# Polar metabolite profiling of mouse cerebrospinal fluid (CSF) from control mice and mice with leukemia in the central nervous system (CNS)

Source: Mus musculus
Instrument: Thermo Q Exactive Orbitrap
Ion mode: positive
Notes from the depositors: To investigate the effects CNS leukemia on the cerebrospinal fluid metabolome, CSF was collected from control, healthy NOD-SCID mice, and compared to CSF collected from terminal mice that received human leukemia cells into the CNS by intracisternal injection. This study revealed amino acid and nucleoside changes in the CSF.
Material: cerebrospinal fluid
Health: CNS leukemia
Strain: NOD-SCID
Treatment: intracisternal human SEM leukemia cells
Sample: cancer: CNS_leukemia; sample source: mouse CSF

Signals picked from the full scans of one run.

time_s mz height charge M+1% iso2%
640 480.134 3.4e5 - - -
640 210.076 3.4e5 - - -
640 189.066 3.3e5 - - -
640 241.081 2.6e5 - - -
640 379.133 2.4e5 - - -
640 429.113 2.4e5 - - -
640 116.070 2.1e5 - - -
642 212.055 2.1e6 - - -
642 244.045 1.1e6 - - -
642 247.128 4.9e5 - - -
642 230.077 4.5e5 - - -
642 219.133 4.2e5 - - -
642 468.134 3.4e5 - - -
642 230.075 3.3e5 - - -
642 183.040 3.2e5 - - -
642 247.139 3.1e5 - - -
642 194.092 2.8e5 - - -
642 425.091 2.1e5 - - -
642 442.119 1.9e5 - - -
643 424.144 4.8e5 - - -
643 172.024 2.4e5 - - -
645 128.034 2.0e6 - - -
645 263.123 8.1e5 - - -
645 207.061 4.2e5 - - -
645 431.079 3.7e5 - - -
645 367.076 3.6e5 - - -
645 379.086 3.1e5 - - -
647 391.086 1.4e6 - - -
647 328.086 1.2e6 - - -
647 387.091 7.1e5 - - -
647 454.154 6.4e5 - - -
647 426.123 5.7e5 - - -
647 316.065 5.7e5 - - -
647 335.096 4.4e5 - - -
647 333.042 3.9e5 - - -
647 250.055 3.3e5 - - -
647 432.031 2.3e5 - - -
647 331.076 2.0e5 - - -
648 272.076 1.5e6 - - -
648 335.072 6.5e5 - - -
648 358.076 3.3e5 - - -
648 496.129 2.7e5 - - -
648 442.155 2.3e5 - - -
650 277.102 1.9e6 - - -
650 306.081 1.2e6 - - -
650 219.097 9.4e5 - - -
650 356.118 8.0e5 - - -
650 309.128 7.7e5 - - -
650 205.154 6.9e5 - - -
650 208.045 6.3e5 - - -
650 295.113 5.8e5 - - -
650 346.076 4.3e5 - - -
650 261.107 3.5e5 - - -
650 466.117 3.4e5 - - -
650 256.092 3.3e5 - - -
650 423.123 2.8e5 - - -
650 387.103 2.7e5 - - -
650 303.118 2.4e5 - - -
650 446.091 2.1e5 - - -
650 202.118 2.1e5 - - -
650 170.092 2.0e5 - - -
650 237.107 1.9e5 - - -
650 321.128 1.9e5 - - -
651 100.087 2.1e6 - - -
651 334.076 8.4e5 - - -
651 229.118 6.6e5 - - -
651 268.045 3.7e5 - - -
651 414.123 3.7e5 - - -
651 198.039 3.5e5 - - -
651 369.054 3.0e5 - - -
651 392.129 2.5e5 - - -
651 212.103 2.4e5 - - -
651 333.081 2.1e5 - - -
651 488.102 2.0e5 - - -
651 370.133 1.7e5 - - -
653 347.071 2.3e6 1 16 -
653 319.076 8.1e5 - - -
653 432.112 6.9e5 - - -
653 216.086 6.1e5 - - -
653 418.097 5.4e5 - - -
653 402.102 4.8e5 - - -
653 383.128 3.9e5 - - -
653 253.102 3.3e5 - - -
653 238.055 2.9e5 - - -
653 414.102 2.9e5 - - -
653 416.081 2.8e5 - - -
653 349.087 2.1e5 - - -
653 351.091 1.9e5 - - -
653 464.138 1.8e5 - - -
655 428.274 2.7e5 - - -
655 266.149 2.7e5 - - -
656 387.054 1.3e6 - - -
656 420.112 9.8e5 - - -
656 342.138 7.9e5 - - -
656 408.160 6.9e5 - - -
656 264.107 6.0e5 - - -
656 340.123 6.0e5 - - -
656 440.139 5.8e5 - - -
656 353.118 2.9e5 - - -
656 512.160 2.2e5 - - -
656 288.081 2.2e5 - - -
656 449.138 1.8e5 - - -
658 175.144 2.2e6 1 9 -
658 385.085 8.4e5 - - -
658 349.123 5.8e5 - - -
658 194.045 2.3e5 - - -
658 386.070 2.2e5 - - -
661 161.055 8.7e5 - - -
661 348.055 8.2e5 - - -
661 294.117 7.9e5 - - -
661 301.066 3.5e5 - - -
661 489.084 3.5e5 - - -
661 360.053 3.0e5 - - -
661 340.113 2.2e5 - - -
661 84.064 1.7e5 - - -
663 260.076 1.9e6 - - -
663 338.071 1.5e6 - - -
663 320.097 1.4e6 - - -
663 304.065 1.2e6 - - -
663 234.060 1.1e6 - - -
663 274.055 9.1e5 - - -
663 249.060 8.8e5 - - -
663 408.113 8.5e5 - - -
663 320.060 6.9e5 - - -
663 364.086 6.6e5 - - -
663 376.086 6.2e5 - - -
663 298.055 5.3e5 - - -
663 388.086 5.2e5 - - -
663 412.108 4.1e5 - - -
663 274.103 4.0e5 - - -
663 259.044 3.6e5 - - -
663 381.112 3.4e5 - - -
663 404.081 3.2e5 - - -
663 262.055 3.2e5 - - -
663 240.050 3.2e5 - - -
663 422.092 2.9e5 - - -
663 338.090 2.4e5 - - -
663 405.065 2.4e5 - - -
663 417.064 2.2e5 - - -
663 312.071 2.1e5 - - -
663 227.066 2.0e5 - - -
664 282.081 1.9e6 - - -
664 277.055 1.8e6 - - -
664 324.092 1.7e6 - - -
664 231.011 1.5e6 - - -
664 310.076 1.1e6 - - -
664 312.092 1.1e6 - - -
664 228.050 1.0e6 - - -
664 231.049 8.3e5 - - -
664 292.066 7.3e5 - - -
664 219.049 7.2e5 - - -
664 406.097 6.9e5 - - -
664 484.129 5.4e5 - - -
664 307.076 5.4e5 - - -
664 424.108 5.1e5 - - -
664 308.060 5.0e5 - - -
664 394.097 4.8e5 - - -
664 351.102 4.6e5 - - -
664 185.044 4.4e5 - - -
664 213.039 4.2e5 - - -
664 175.071 3.9e5 - - -
664 393.102 3.9e5 - - -
664 231.061 3.5e5 - - -
664 361.075 3.5e5 - - -
664 460.107 3.5e5 - - -
664 370.097 3.3e5 - - -
664 342.102 3.1e5 - - -
664 328.066 3.0e5 - - -
664 370.076 2.9e5 - - -
664 454.997 2.9e5 - - -
664 210.039 2.8e5 - - -
664 221.084 2.7e5 - - -
664 464.102 2.6e5 - - -
664 472.129 2.6e5 - - -
664 401.070 2.6e5 - - -
664 167.034 2.6e5 - - -
664 203.055 2.3e5 - - -
664 217.045 2.3e5 - - -
664 363.091 2.3e5 - - -
664 384.092 2.2e5 - - -
664 398.071 2.0e5 - - -
664 237.079 1.9e5 - - -
666 198.027 6.1e5 - - -
666 200.040 6.0e5 - - -
666 447.018 4.4e5 - - -
666 441.065 4.4e5 - - -
666 286.055 4.2e5 - - -
666 351.032 3.1e5 - - -
666 261.060 3.1e5 - - -
666 313.051 2.9e5 - - -
666 456.134 2.6e5 - - -
666 452.103 2.5e5 - - -
666 440.103 2.2e5 - - -
666 279.082 2.1e5 - - -
666 277.074 1.9e5 - - -
667 339.102 1.5e6 - - -
667 442.062 1.5e6 - - -
667 295.065 1.0e6 - - -
667 222.060 7.2e5 - - -
667 364.098 6.2e5 - - -
667 165.051 6.2e5 - - -
667 257.029 5.4e5 - - -
667 241.066 4.6e5 - - -
667 309.092 2.6e5 - - -
667 108.044 2.5e5 - - -
667 155.034 1.9e5 - - -
667 127.058 1.9e5 - - -
667 216.017 1.8e5 - - -
669 171.040 7.6e5 - - -
669 141.018 5.2e5 - - -
669 149.023 4.8e5 - - -
669 319.063 4.7e5 - - -
669 476.102 3.7e5 - - -
669 115.039 3.7e5 - - -
669 300.091 3.5e5 - - -
669 250.055 3.0e5 - - -
669 245.029 2.4e5 - - -
669 241.034 2.1e5 - - -
669 169.060 2.0e5 - - -
671 305.047 5.0e5 - - -
671 324.128 2.8e5 - - -
671 392.081 2.2e5 - - -
672 252.071 6.5e5 - - -
672 317.049 5.8e5 - - -
672 279.070 5.5e5 - - -
672 297.021 4.8e5 - - -
672 268.066 4.3e5 - - -
672 317.061 3.1e5 - - -
672 341.089 2.7e5 - - -
672 379.086 2.6e5 - - -
672 156.085 2.6e5 - - -
672 423.123 1.8e5 - - -
672 367.035 1.7e5 - - -
672 434.128 1.7e5 - - -
674 221.149 3.1e5 - - -
675 256.045 1.9e5 - - -
677 338.107 1.9e6 - - -
677 163.079 1.3e6 - - -
677 291.129 1.1e6 - - -
677 378.102 1.1e6 - - -
677 280.066 1.1e6 - - -
677 354.082 6.9e5 - - -
677 448.106 3.6e5 - - -
677 333.042 3.3e5 - - -
677 331.065 3.2e5 - - -
677 478.118 2.6e5 - - -
677 311.108 2.5e5 - - -
677 304.076 2.4e5 - - -
677 508.129 2.4e5 - - -
677 148.087 1.9e5 - - -
678 359.069 1.1e6 - - -
678 164.055 9.9e5 - - -
678 390.102 7.8e5 - - -
678 181.008 4.1e5 - - -
678 302.048 3.0e5 - - -
678 380.081 2.8e5 - - -
678 520.129 2.7e5 - - -
678 447.123 2.6e5 - - -
678 374.070 2.2e5 - - -
678 414.102 2.1e5 - - -
678 387.064 1.7e5 - - -
680 382.145 6.1e5 - - -
680 335.071 4.9e5 - - -
680 177.050 4.5e5 - - -
680 267.118 2.6e5 - - -
680 338.090 2.5e5 - - -
680 343.065 2.4e5 - - -
680 289.054 2.3e5 - - -
680 349.087 2.1e5 - - -
680 116.070 1.6e5 - - -
682 283.055 4.2e5 - - -
682 391.097 1.9e5 - - -
683 305.097 1.7e6 - - -
683 277.066 1.2e6 - - -
683 375.113 8.2e5 - - -
683 350.155 7.5e5 - - -
683 327.080 2.6e5 - - -
685 334.087 1.1e6 - - -
685 247.055 9.7e5 - - -
685 127.039 2.8e5 - - -
685 87.055 2.5e5 - - -
685 412.144 1.7e5 - - -
686 360.113 2.0e6 1 12 9
686 388.144 1.3e6 - - -
686 365.068 1.1e6 - - -
686 307.065 1.0e6 - - -
686 249.071 4.1e5 - - -
686 430.097 3.9e5 - - -
686 332.060 3.7e5 - - -
686 470.093 3.0e5 - - -
686 243.049 2.5e5 - - -
686 315.081 2.4e5 - - -
686 381.042 2.2e5 - - -
686 618.046 2.2e5 - - -
686 330.029 2.1e5 - - -
686 205.082 2.0e5 - - -
686 427.095 2.0e5 - - -
686 218.102 1.8e5 - - -
686 301.055 1.5e5 - - -
688 264.071 1.7e6 1 10 -
688 325.076 2.5e5 - - -
688 205.154 1.9e5 - - -
690 229.045 5.1e5 - - -
690 242.641 3.3e5 - - -
690 158.154 1.4e5 - - -
691 355.097 2.0e5 - - -
693 336.139 5.7e5 - - -
693 217.045 2.8e5 - - -
693 362.070 2.7e5 - - -
693 421.107 2.3e5 - - -
693 351.045 2.2e5 - - -
693 344.060 1.8e5 - - -
694 411.123 1.1e6 1 16 -
694 206.092 3.1e5 - - -
694 267.060 2.9e5 - - -
694 367.134 2.8e5 - - -
694 235.092 2.8e5 - - -
694 269.061 1.6e5 - - -
694 255.061 1.4e5 - - -
696 172.060 1.5e6 - - -
696 181.046 1.8e5 - - -
698 304.161 4.1e5 - - -
698 358.097 3.5e5 - - -
698 276.155 2.7e5 - - -
698 391.097 1.5e5 - - -
699 361.087 3.3e5 - - -
699 386.128 3.0e5 - - -
699 250.055 1.9e5 - - -
699 410.092 1.9e5 - - -
699 152.082 1.6e5 - - -
699 218.150 1.4e5 - - -
701 377.071 3.9e5 - - -
701 289.066 2.7e5 - - -
701 286.139 1.9e5 - - -
701 476.102 1.6e5 - - -
701 377.118 1.4e5 - - -
701 409.096 1.4e5 - - -
701 164.080 1.3e5 - - -
702 298.187 3.3e5 - - -
702 353.081 2.0e5 - - -
704 429.113 2.1e5 - - -
704 447.074 1.9e5 - - -
704 484.129 1.7e5 - - -
704 452.139 1.6e5 - - -
704 482.113 1.4e5 - - -
706 277.102 2.0e6 - - -
706 173.092 1.8e6 - - -
706 164.103 1.2e6 - - -
706 321.092 1.2e6 - - -
706 247.092 1.1e6 - - -
706 219.097 1.0e6 - - -
706 189.087 8.2e5 - - -
706 230.113 8.1e5 - - -
706 309.128 6.8e5 - - -
706 217.082 5.7e5 - - -
706 263.123 5.2e5 - - -
706 259.092 5.1e5 - - -
706 256.092 4.5e5 - - -
706 233.113 4.4e5 - - -
706 305.134 4.2e5 - - -
706 383.092 4.1e5 - - -
706 346.087 4.1e5 - - -
706 241.081 4.0e5 - - -
706 261.107 3.8e5 - - -
706 174.998 3.4e5 - - -
706 212.103 3.4e5 - - -
706 222.097 3.1e5 - - -
706 187.071 2.7e5 - - -
706 157.097 2.7e5 - - -
706 194.092 2.7e5 - - -
706 291.118 2.6e5 - - -
706 187.107 2.4e5 - - -
706 328.123 2.3e5 - - -
706 169.061 2.3e5 - - -
706 287.123 2.2e5 - - -
706 154.097 2.2e5 - - -
706 360.053 2.1e5 - - -
706 268.128 2.1e5 - - -
706 215.066 1.9e5 - - -
706 227.066 1.7e5 - - -
706 234.060 1.5e5 - - -
707 216.050 1.4e6 - - -
707 287.037 5.0e5 - - -
707 247.055 4.4e5 - - -
707 434.091 3.4e5 - - -
707 274.066 3.2e5 - - -
707 446.092 3.0e5 - - -
707 437.091 2.6e5 - - -
707 189.050 2.2e5 - - -
707 268.066 2.0e5 - - -
707 348.074 1.9e5 - - -
707 458.091 1.8e5 - - -
707 508.128 1.8e5 - - -
707 434.128 1.7e5 - - -
707 270.060 1.7e5 - - -
707 417.065 1.5e5 - - -
707 252.071 1.5e5 - - -
707 500.160 1.5e5 - - -
709 282.081 9.4e5 - - -
709 271.055 8.7e5 - - -
